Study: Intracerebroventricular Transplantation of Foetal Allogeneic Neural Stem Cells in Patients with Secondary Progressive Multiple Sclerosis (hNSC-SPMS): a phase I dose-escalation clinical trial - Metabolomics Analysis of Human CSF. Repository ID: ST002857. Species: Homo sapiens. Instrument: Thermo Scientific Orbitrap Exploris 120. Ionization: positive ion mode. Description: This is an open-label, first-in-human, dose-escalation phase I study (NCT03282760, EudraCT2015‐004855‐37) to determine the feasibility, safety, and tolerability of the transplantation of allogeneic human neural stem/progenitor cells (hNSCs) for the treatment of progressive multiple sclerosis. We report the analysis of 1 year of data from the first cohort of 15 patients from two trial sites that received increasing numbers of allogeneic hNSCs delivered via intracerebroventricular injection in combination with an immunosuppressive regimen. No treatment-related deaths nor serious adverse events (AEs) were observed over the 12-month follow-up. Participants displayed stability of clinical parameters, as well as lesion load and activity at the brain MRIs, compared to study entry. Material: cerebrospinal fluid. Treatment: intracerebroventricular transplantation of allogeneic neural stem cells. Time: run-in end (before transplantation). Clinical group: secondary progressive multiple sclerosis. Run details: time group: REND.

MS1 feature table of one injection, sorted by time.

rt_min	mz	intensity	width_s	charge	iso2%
2.79	816.5886	8.3e4	2	1	-
2.79	835.6671	8.3e4	2	1	-
2.79	141.9586	7.6e4	3	-	-
2.79	944.5581	6.8e4	5	1	-
2.79	132.9874	6.7e4	2	-	-
2.79	374.3030	6.5e4	2	-	-
2.79	753.5887	6.1e4	4	-	-
2.79	807.6356	5.4e4	2	-	-
2.79	341.0180	5.1e4	2	-	-
2.80	114.0735	7.4e5	2	1	4
2.80	135.0029	6.8e5	2	-	-
2.80	401.0755	6.4e5	2	1	14
2.80	429.0888	6.3e5	2	1	23
2.80	850.5549	5.4e5	2	1	15
2.80	415.0369	5.0e5	2	1	24
2.80	391.0912	4.6e5	2	1	16
2.80	473.1151	4.1e5	2	1	27
2.80	832.5835	3.9e5	2	1	-
2.80	270.9778	3.9e5	2	-	-
2.80	876.5704	3.5e5	2	1	18
2.80	216.9227	3.5e5	3	-	-
2.80	171.9430	3.4e5	1	-	-
2.80	467.1240	3.3e5	2	1	-
2.80	447.1000	3.0e5	2	1	16
2.80	834.5994	2.6e5	2	1	-
2.80	73.0465	2.0e5	2	-	-
2.80	182.9851	1.5e5	2	-	-
2.80	359.0285	1.5e5	3	-	-
2.80	173.9412	1.5e5	1	-	-
2.80	80.9479	1.4e5	2	-	-
2.80	218.9197	1.3e5	2	-	-
2.80	766.5726	1.2e5	2	1	-
2.80	768.5887	1.0e5	2	-	-
2.80	833.6519	8.3e4	2	1	-
2.80	475.1323	8.1e4	1	-	-
2.80	756.5520	8.0e4	2	1	-
2.80	503.1621	8.0e4	1	-	-
2.80	406.9526	7.7e4	3	-	-
2.80	120.9874	7.5e4	1	-	-
2.80	900.5705	7.5e4	2	1	-
2.80	414.1070	6.2e4	1	-	-
2.80	242.9255	6.1e4	2	-	-
2.80	326.9666	6.0e4	1	-	-
2.80	902.5858	6.0e4	3	-	-
2.80	147.0642	5.6e4	2	-	-
2.80	543.1207	5.5e4	3	-	-
2.80	136.0482	4.8e4	3	-	-
2.80	794.6049	4.8e4	2	1	-
2.80	339.1577	4.3e5	2	1	-
2.80	407.1451	2.1e5	1	-	-
2.80	553.1005	1.6e5	2	1	-
2.80	535.1705	1.1e5	1	-	-
2.80	382.0445	1.0e5	2	-	-
2.80	373.0806	8.1e4	2	-	-
2.80	858.5984	6.0e4	4	1	-
2.80	107.9670	4.7e4	2	-	-
2.80	132.0033	4.7e4	1	-	-
2.81	763.0837	2.0e5	1	1	49
2.81	717.0787	7.0e4	1	-	-
2.81	577.4195	4.6e4	2	-	-
2.81	711.1284	1.3e5	2	1	-
2.81	874.1789	1.3e5	2	-	-
2.81	725.1437	6.1e4	2	1	-
2.81	567.0616	6.0e4	1	-	-
2.82	482.4055	4.3e5	3	-	-
2.82	526.4317	3.2e5	1	1	-
2.82	635.1301	2.1e5	3	1	-
2.82	505.0870	1.6e5	2	1	31
2.82	717.2305	1.2e5	3	-	-
2.82	723.1834	1.2e5	3	-	-
2.82	718.2285	9.6e4	2	-	-
2.82	225.0430	9.2e4	1	-	-
2.82	83.0604	1.4e5	2	-	-
2.82	876.2676	1.1e5	3	-	-
2.82	783.0693	1.0e5	2	-	-
2.82	437.1936	8.9e4	2	-	-
2.82	709.1483	8.0e4	2	1	-
2.82	234.1319	7.8e4	2	-	-
2.82	840.1809	6.2e4	2	-	-
2.82	556.8603	5.6e4	2	-	-
2.83	239.2370	2.1e5	2	-	-
2.83	862.2016	1.5e5	3	-	-
2.83	796.0767	1.4e5	2	1	30
2.83	713.1073	1.1e5	2	-	-
2.83	488.8727	8.9e4	3	-	-
2.83	728.1232	8.4e4	2	-	-
2.83	223.9884	5.7e4	14	-	-
2.83	820.5834	5.2e4	2	2	-
2.83	842.1813	4.8e4	2	-	-
2.83	785.1467	4.5e5	2	1	50
2.83	140.0683	4.0e5	3	-	-
2.83	905.0804	2.5e5	2	1	71
2.83	353.2663	1.3e5	2	-	-
2.83	770.8512	1.2e5	3	-	-
2.83	809.0851	9.4e4	2	-	-
2.83	427.2456	7.2e4	3	-	-
2.83	917.1527	6.4e4	2	1	-
2.83	567.8924	4.9e4	5	-	-
2.83	174.0292	4.7e4	3	-	-
2.84	425.2875	5.9e5	1	1	-
2.84	716.2296	1.9e5	3	-	-
2.84	483.4086	1.0e5	2	-	-
2.84	710.1684	1.0e5	2	-	-
2.84	845.1133	7.4e4	2	-	-
2.84	420.3321	6.0e4	1	-	-
2.84	367.2455	5.2e4	14	-	-
2.84	744.8521	5.0e4	3	-	-
2.84	356.2852	3.6e5	3	-	-
2.84	394.3528	3.4e5	3	1	-
2.84	702.2144	2.9e5	3	1	-
2.84	350.3265	2.0e5	1	-	-
2.84	727.1232	1.9e5	2	-	-
2.84	540.8896	1.6e5	13	-	-
2.84	768.1182	1.5e5	1	1	40
2.84	878.2845	1.4e5	2	-	-
2.84	651.1251	1.3e5	1	1	-
2.84	879.2848	1.3e5	2	-	-
2.84	598.1479	1.1e5	2	1	-
2.84	781.1890	1.1e5	2	-	-
2.84	150.1277	1.0e5	15	-	-
2.84	603.1036	1.0e5	1	-	-
2.84	782.1888	1.0e5	2	-	-
2.84	311.2557	8.4e4	1	-	-
2.84	780.1915	8.2e4	2	-	-
2.84	729.1217	7.3e4	2	-	-
2.84	846.1147	6.4e4	2	1	-
2.84	705.2120	4.8e4	2	-	-
2.84	438.3791	4.4e5	3	-	-
2.84	113.0711	1.2e5	4	-	-
2.85	247.1666	3.7e5	2	-	-
2.85	149.0448	3.5e5	1	-	-
2.85	225.0429	2.3e5	3	-	-
2.86	308.0257	4.7e5	2	-	-
2.86	225.0602	4.0e5	1	-	-
2.86	634.8763	3.1e5	5	-	-
2.86	282.0511	2.5e5	2	-	-
2.86	241.0742	1.5e5	3	-	-
2.86	264.0903	1.5e5	2	-	-
2.86	322.0778	4.3e5	2	-	-
2.86	283.0488	2.1e5	2	-	-
2.86	169.0522	1.9e5	1	-	-
2.87	541.1432	6.2e5	2	-	-
2.87	298.0820	4.6e5	2	-	-
2.87	299.0793	3.8e5	2	-	-
2.87	795.5753	2.5e5	3	-	-
2.87	249.0585	1.8e5	2	-	-
2.87	375.0948	7.7e5	2	-	-
2.87	543.1027	5.5e5	2	-	-
2.87	73.0464	5.4e5	2	-	-
2.87	315.0930	4.5e5	3	-	-
2.87	568.1915	3.2e5	2	-	-
2.87	168.0549	2.8e5	2	-	-
2.87	671.1454	2.5e5	2	-	-
2.87	150.0444	2.2e5	2	-	-
2.87	207.0323	2.2e5	1	-	-
2.87	147.0662	2.2e5	3	-	-
2.87	281.0461	2.2e5	2	-	-
2.87	147.0644	1.9e5	2	-	-
2.87	300.0612	1.9e5	2	-	-
2.87	98.5121	1.8e5	2	-	-
2.87	111.0204	1.7e5	4	-	-
2.88	429.0885	2.9e5	2	-	-
2.88	540.1249	5.7e5	1	1	-
2.88	709.1487	5.5e5	1	-	-
2.88	710.1490	4.8e5	1	1	-
2.88	712.1287	3.4e5	1	-	-
2.88	702.2144	2.0e5	1	-	-
2.89	845.1132	7.7e5	1	1	40
2.89	711.1278	3.5e5	1	-	-
2.89	727.1227	2.7e5	1	1	44
2.89	876.5707	1.9e5	11	-	-
2.89	69.0447	1.6e5	1	-	-
2.89	79.0291	1.2e5	2	-	-
2.89	140.0683	3.3e5	4	-	-
2.89	917.1524	3.2e5	1	1	52
2.89	411.0939	2.3e5	16	-	-
2.89	540.8894	1.4e5	1	-	-
2.89	811.6047	1.3e5	19	-	-
2.90	271.2267	6.2e4	1	-	-
2.90	918.5426	6.1e4	21	-	-
2.91	421.2538	2.8e5	1	1	-
2.91	683.5437	2.6e5	1	1	-
2.91	358.2438	1.6e5	2	2	-
2.91	234.1319	1.4e5	3	2	-
2.91	239.2370	1.8e5	2	-	-
2.91	254.6453	5.2e4	2	-	-
2.91	770.4377	4.9e4	2	1	-
2.92	523.3831	4.6e4	1	-	-
2.92	223.9884	5.1e4	12	-	-
2.93	727.1227	3.1e5	1	1	37
2.93	447.0997	1.5e5	2	1	24
2.93	651.1253	8.8e4	1	1	-
2.93	858.1859	5.4e4	4	-	-
2.93	783.0689	5.3e4	7	-	-
2.93	785.1468	4.9e5	1	1	45
2.93	355.0699	4.4e5	2	1	21
2.93	669.1564	3.1e5	1	1	43
2.93	635.1300	2.8e5	2	1	34
2.93	248.0589	1.2e5	3	-	-
2.93	780.1920	8.2e4	1	-	-
2.93	373.0812	7.1e4	1	-	-
2.93	835.6021	6.7e4	7	-	-
2.93	667.1769	6.6e4	5	-	-
2.93	857.1852	5.6e4	5	-	-
2.93	413.0907	4.8e4	9	-	-
2.93	113.0711	7.6e5	1	-	-
2.93	124.0871	7.3e5	1	-	-
2.93	83.0605	5.2e5	1	-	-
2.93	103.9554	4.6e5	1	-	-
2.93	118.0864	1.9e5	19	-	-
2.93	355.2820	1.9e5	2	1	-
2.93	87.0918	1.5e5	1	-	-
2.93	731.1312	1.4e5	1	1	44
2.93	732.2246	1.4e5	1	1	49
2.93	912.1975	1.1e5	3	1	67
2.93	725.1231	1.1e5	2	1	-
2.93	163.0979	9.7e4	2	-	-
2.93	782.1889	7.5e4	2	1	-
2.93	630.1750	5.8e4	2	1	-
2.93	474.9401	5.5e4	7	-	-
2.93	730.2100	5.0e4	1	-	-
2.93	859.1831	5.0e4	2	-	-
2.93	138.0663	4.9e4	2	-	-
2.93	308.0257	4.8e4	2	-	-
2.94	799.1624	5.3e5	2	1	58
2.94	426.2181	3.7e5	22	1	-
2.94	794.2070	2.3e5	2	1	56
2.94	582.2077	2.1e5	4	1	29
2.94	145.9792	1.6e5	1	-	-
2.94	627.1197	9.8e4	5	1	-
2.94	228.9557	6.0e4	9	-	-
2.94	298.0819	5.6e4	5	-	-
2.94	745.1547	5.3e4	3	1	56
2.95	403.2328	7.3e5	22	-	-
2.95	707.1697	5.3e5	7	-	-
2.95	102.1279	2.4e5	22	-	-
2.95	575.1058	1.6e5	5	1	-
2.95	329.1596	1.0e5	8	-	-
2.95	466.1273	6.0e4	8	-	-
2.95	376.3185	5.7e4	2	-	-
2.95	412.0934	5.7e4	8	-	-
2.95	593.1585	5.0e4	2	-	-
2.95	153.1135	4.6e4	2	-	-
2.95	299.2580	4.6e4	2	-	-
2.95	105.9537	2.2e5	2	-	-
2.95	840.1579	1.8e5	2	1	-
2.95	703.2145	1.8e5	7	-	-
2.95	711.1275	6.3e4	1	-	-
2.95	803.1589	6.2e4	3	-	-
2.95	744.8525	5.5e4	6	-	-
2.95	636.1489	5.3e4	6	-	-
2.95	271.2268	5.3e4	5	-	-
2.96	124.0870	6.3e5	1	-	-
2.96	123.9645	5.9e5	19	-	-
2.96	113.0711	5.5e5	1	-	-
2.96	83.0605	4.4e5	1	-	-
2.96	87.0918	1.9e5	1	-	-
2.96	101.0711	8.0e4	2	-	-
2.96	100.0759	7.9e4	8	-	-
2.96	125.0711	6.1e4	2	-	-
2.96	630.1930	4.8e4	6	-	-
2.96	480.1573	2.7e5	11	1	22
2.96	338.3418	1.5e5	3	1	-
2.96	158.0964	1.1e5	22	-	-
2.96	577.1031	5.1e4	6	-	-
2.97	619.0985	4.7e5	2	1	36
2.97	614.1431	3.2e5	2	1	32
2.97	702.2141	3.0e5	7	-	-
2.97	145.9792	1.6e5	3	-	-
2.97	687.1667	1.5e5	2	1	49
2.97	846.1139	9.1e4	2	1	46
2.97	584.4739	8.2e4	2	-	-
2.97	597.1169	7.7e4	2	-	-
2.97	598.1173	5.1e4	1	1	-
2.97	635.1485	1.0e5	7	-	-
2.97	589.4290	1.0e5	3	1	-
2.97	431.0681	4.6e4	2	-	-
2.97	294.9390	4.7e5	9	-	-
2.97	608.8772	1.5e5	7	-	-
2.97	135.0030	1.3e5	7	-	-
2.97	147.9774	9.0e4	6	-	-
2.97	248.1699	5.3e4	18	-	-
2.98	775.1568	1.5e5	4	1	41
2.98	685.1876	1.4e5	4	1	41
2.98	171.1492	7.6e4	21	-	-
2.98	793.2282	7.5e4	2	1	-
2.98	792.2276	7.2e4	3	-	-
2.98	150.1277	6.1e4	19	-	-
2.98	556.8605	5.5e4	5	-	-
2.98	429.0888	3.6e5	2	1	21
2.98	545.4028	1.9e5	4	1	-
2.98	540.4475	1.4e5	2	1	-
2.98	357.0494	5.3e4	2	-	-
2.99	103.9555	5.2e5	8	-	-
2.99	447.0996	2.6e5	2	1	18
2.99	725.1228	2.0e5	2	1	49
2.99	404.2361	1.5e5	21	-	-
2.99	88.0758	7.5e4	22	-	-
2.99	536.1660	4.7e4	8	-	-
2.99	83.0605	3.6e5	1	-	-
2.99	87.0918	2.1e5	1	-	-
2.99	797.1832	1.9e5	3	1	37
2.99	540.8897	1.7e5	7	-	-
2.99	472.9022	1.6e5	7	-	-
2.99	256.2636	1.3e5	1	1	-
2.99	731.1308	1.3e5	2	1	35
2.99	101.0711	1.2e5	1	-	-
2.99	165.1135	5.3e4	5	-	-
3.00	80.0496	7.1e5	21	-	-
3.00	501.3765	3.7e5	4	1	-
3.00	496.4211	1.5e5	2	1	-
3.00	184.9855	6.6e4	6	-	-
3.01	452.3948	1.6e5	2	-	-
3.01	797.0828	4.9e4	7	2	-
3.01	457.3502	6.9e5	4	1	5
3.01	619.0986	2.8e5	2	1	35
3.01	105.9537	2.4e5	6	-	-
3.01	352.8976	8.1e4	8	-	-
3.02	83.0605	2.1e5	2	-	-
3.02	87.0918	1.5e5	1	-	-
3.02	101.0712	7.8e4	2	-	-
3.02	112.0181	5.8e4	7	-	-
3.02	247.1666	3.0e5	22	-	-
3.02	408.3685	2.4e5	2	1	-
3.02	391.3418	4.7e4	2	-	-
3.02	455.3346	1.8e5	1	1	-
3.02	695.0970	9.9e4	2	-	-
3.02	282.2791	6.9e4	2	-	-
3.02	835.1234	6.6e4	2	-	-
3.03	369.2976	5.5e5	2	1	-
3.03	763.1812	5.1e4	4	-	-
3.03	690.1413	4.7e4	2	1	-
3.03	727.1435	9.6e4	3	-	-
3.03	744.5908	4.8e4	7	1	-
3.04	745.1545	2.7e5	3	1	51
3.04	762.5919	1.4e5	12	-	-
3.04	789.6211	6.6e4	3	-	-
3.04	785.6540	5.2e4	2	-	-
3.04	567.0612	5.1e4	2	-	-
3.04	796.6223	4.5e4	12	-	-
3.04	114.0735	6.9e5	2	1	3
3.04	657.1120	6.7e5	2	1	31
3.04	523.0977	4.8e5	2	1	31
3.04	725.0994	3.4e5	2	1	38
3.04	639.1015	1.6e5	2	1	34
3.04	613.1478	1.5e5	2	-	-
3.04	579.1061	1.5e5	4	1	35
3.04	812.6177	1.4e5	15	1	-
3.04	563.0745	1.0e5	2	1	32
3.04	851.5582	9.9e4	16	-	-
3.04	475.0035	9.1e4	1	1	-
3.04	546.1139	9.1e4	1	1	-
3.04	618.1534	8.9e4	2	1	39
3.04	507.0661	6.2e4	1	-	-
3.04	729.1431	4.5e4	4	-	-
3.05	799.1625	7.7e5	3	1	50
3.05	711.1283	4.9e5	1	1	37
3.05	845.1132	2.0e5	4	1	57
3.05	840.1580	1.8e5	3	1	62
3.05	706.1727	1.7e5	2	-	-
3.05	861.0741	8.9e4	2	1	51
3.05	325.2714	5.9e4	5	-	-
3.05	653.1248	5.5e4	4	1	-
3.05	375.0635	4.7e4	2	-	-
3.05	729.1226	4.4e4	2	-	-
3.05	764.1598	1.7e5	2	1	57
3.05	573.1473	9.3e4	2	1	24
3.05	769.1152	8.6e4	2	1	53
3.06	113.0711	4.7e5	1	-	-
3.06	794.2071	3.3e5	3	1	54
3.06	124.0870	3.2e5	1	-	-
3.06	83.0605	1.7e5	1	-	-
3.06	778.2119	1.4e5	3	1	47
3.06	743.1750	7.9e4	4	1	39
3.06	762.1809	7.6e4	3	-	-
3.06	728.1441	6.4e4	3	-	-
3.06	836.1240	4.6e4	4	-	-
3.06	644.1902	7.1e5	1	1	35
3.06	783.1674	4.1e5	4	1	56
3.06	174.1277	1.5e5	22	-	-
3.06	130.1591	1.5e5	26	-	-
3.06	361.2222	5.0e4	1	-	-
3.06	672.2215	4.8e4	1	-	-
3.06	69.0447	1.3e5	10	-	-
3.06	141.1023	7.3e4	19	-	-
3.07	145.9792	1.4e5	15	-	-
3.07	111.0204	1.2e5	12	-	-
3.07	110.5218	4.9e4	4	-	-
3.08	147.9836	3.7e5	12	-	-
3.08	364.3423	8.8e4	5	-	-
3.08	619.0986	7.2e5	2	1	34
3.08	614.1431	2.9e5	2	1	34
3.08	695.0966	1.5e5	3	1	44
3.09	575.1057	7.8e4	9	1	38
3.09	369.1221	9.6e4	2	-	-
3.09	785.0864	4.6e4	7	-	-
3.10	387.1326	2.9e5	2	1	18
3.10	566.8889	2.8e5	11	-	-
3.10	587.1631	5.3e4	1	-	-
3.10	103.9555	4.0e5	2	-	-
